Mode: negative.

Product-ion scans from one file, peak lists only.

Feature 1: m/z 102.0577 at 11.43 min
<mz>61.983 61.991</mz>
<i>0.139 1.000</i>

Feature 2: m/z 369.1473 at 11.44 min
<mz>59.011 61.988 101.022 140.983 145.063 159.074 201.085 201.091 204.965 221.034</mz>
<i>1.000 0.671 0.671 0.329 1.000 1.000 0.329 1.000 0.671 0.329</i>

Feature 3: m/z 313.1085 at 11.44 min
<mz>59.009 59.013 74.985 85.007 91.018 113.018 126.898 127.046 145.058 188.943</mz>
<i>0.318 0.792 0.156 0.156 0.636 0.136 0.156 0.318 1.000 0.318</i>

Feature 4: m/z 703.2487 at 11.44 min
<mz>159.070 184.061 201.093 204.963 331.050 463.028</mz>
<i>0.027 0.024 1.000 0.024 0.024 0.024</i>

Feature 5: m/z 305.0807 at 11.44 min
<mz>59.014 116.967 127.038 141.053 159.070 159.072 184.027 208.923 245.187</mz>
<i>1.000 0.288 0.329 0.288 0.329 0.671 0.288 0.329 0.288</i>

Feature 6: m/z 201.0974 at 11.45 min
<mz>41.015 41.996 58.034 59.014 98.057 112.078 115.081 115.085 131.080 159.072</mz>
<i>0.424 0.104 0.034 1.000 0.104 0.034 0.173 0.414 0.070 0.070</i>

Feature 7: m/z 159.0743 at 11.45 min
<mz>44.017 59.012 97.062</mz>
<i>0.078 1.000 0.068</i>

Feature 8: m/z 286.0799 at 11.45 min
<mz>61.984 88.012 115.085 142.051 159.074 169.978 201.091 201.099 206.045</mz>
<i>0.198 0.085 0.294 0.085 1.000 0.085 0.097 0.294 0.097</i>

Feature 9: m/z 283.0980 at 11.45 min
<mz>59.008 107.046 115.090 126.024 151.074 159.075 193.943</mz>
<i>0.245 0.214 0.500 0.214 0.214 1.000 0.214</i>

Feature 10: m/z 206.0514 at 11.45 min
<mz>159.058</mz>
<i>1.000</i>

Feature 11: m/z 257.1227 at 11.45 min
<mz>61.985 83.048 97.060 131.041 131.075 136.933 156.947 173.103 178.974 238.941</mz>
<i>0.500 0.245 0.245 0.245 1.000 0.245 0.245 0.500 0.245 0.500</i>

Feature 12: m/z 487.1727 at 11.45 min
<mz>59.012 89.024 113.015 113.025 127.049 145.048 145.055 149.049 179.053 343.021</mz>
<i>1.000 0.282 0.141 0.435 0.282 0.141 0.718 0.141 0.577 0.282</i>

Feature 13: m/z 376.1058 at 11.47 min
<mz>59.012 61.987 153.065 197.275</mz>
<i>0.055 1.000 0.011 0.011</i>

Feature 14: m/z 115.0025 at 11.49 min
<mz>71.045 97.930</mz>
<i>0.428 1.000</i>

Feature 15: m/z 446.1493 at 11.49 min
<mz>59.009 61.987 71.014 89.022 104.029 113.022 119.030 131.033 143.028 179.051</mz>
<i>0.099 0.202 0.152 0.605 1.000 0.099 0.605 0.049 0.099 0.770</i>

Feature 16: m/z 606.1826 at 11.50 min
<mz>61.988 101.019 104.035 143.035 161.040 179.054 221.062 263.071 281.080 341.100</mz>
<i>0.053 0.070 0.211 0.100 1.000 0.430 0.070 0.053 0.154 0.146</i>

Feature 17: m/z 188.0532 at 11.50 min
<mz>41.998 72.044 82.031 99.922 114.998</mz>
<i>0.745 1.000 0.245 0.245 0.214</i>

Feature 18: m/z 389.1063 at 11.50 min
<mz>59.013 61.985 165.039</mz>
<i>0.328 1.000 0.020</i>

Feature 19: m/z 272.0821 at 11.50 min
<mz>59.013 67.013 98.018 104.029 109.039 122.024 126.010 127.047 145.056 166.012</mz>
<i>0.324 0.270 0.324 1.000 0.324 0.270 0.648 1.000 1.000 0.648</i>

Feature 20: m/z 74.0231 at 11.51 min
<mz>42.004 42.299</mz>
<i>1.000 1.000</i>

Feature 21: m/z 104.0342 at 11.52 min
<mz>72.005 74.020</mz>
<i>0.490 1.000</i>

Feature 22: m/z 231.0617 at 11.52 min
<mz>43.016 61.985 65.992 72.006 74.020 97.062 104.031 143.063 171.137</mz>
<i>0.172 0.803 0.172 0.197 0.598 0.172 1.000 0.172 0.803</i>

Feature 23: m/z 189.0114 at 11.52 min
<mz>56.995 59.983 61.985 70.975 74.021 82.969 82.974 101.059</mz>
<i>0.013 0.039 1.000 0.013 0.081 0.026 0.106 0.011</i>

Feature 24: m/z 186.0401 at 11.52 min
<mz>57.038 59.011 61.990 96.041</mz>
<i>0.428 0.490 1.000 0.428</i>

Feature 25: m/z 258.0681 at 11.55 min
<mz>61.982 61.989 71.033 81.031 95.026 104.028 109.054 113.035 131.041 154.944</mz>
<i>0.245 0.755 0.204 0.245 0.755 0.245 0.245 1.000 0.490 0.755</i>

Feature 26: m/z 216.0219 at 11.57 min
<mz>43.017 59.017 61.984 87.004 113.028 113.037 114.016</mz>
<i>0.037 0.044 1.000 0.037 0.088 0.180 0.265</i>

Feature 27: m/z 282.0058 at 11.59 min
<mz>61.984 78.958 129.014 135.979 139.998 140.012 160.889 180.002 182.022 197.031</mz>
<i>0.130 0.179 0.038 1.000 0.043 0.293 0.038 0.043 0.043 0.397</i>

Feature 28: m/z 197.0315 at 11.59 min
<mz>59.011 76.967 78.957 119.010 135.977 140.007 178.980</mz>
<i>0.171 0.012 1.000 0.060 0.166 0.174 0.046</i>

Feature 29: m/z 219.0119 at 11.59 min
<mz>41.005 59.008 59.014 75.003 75.007 78.958 107.053 122.978 124.984 161.074</mz>
<i>0.171 0.195 0.586 0.195 0.390 1.000 0.171 0.195 0.171 0.195</i>

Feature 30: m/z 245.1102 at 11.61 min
<mz>56.995 59.010 60.991 82.974 116.073 138.936 148.964 148.971 166.982 226.942</mz>
<i>0.127 1.000 0.127 0.127 0.325 0.190 0.190 0.262 0.444 0.190</i>
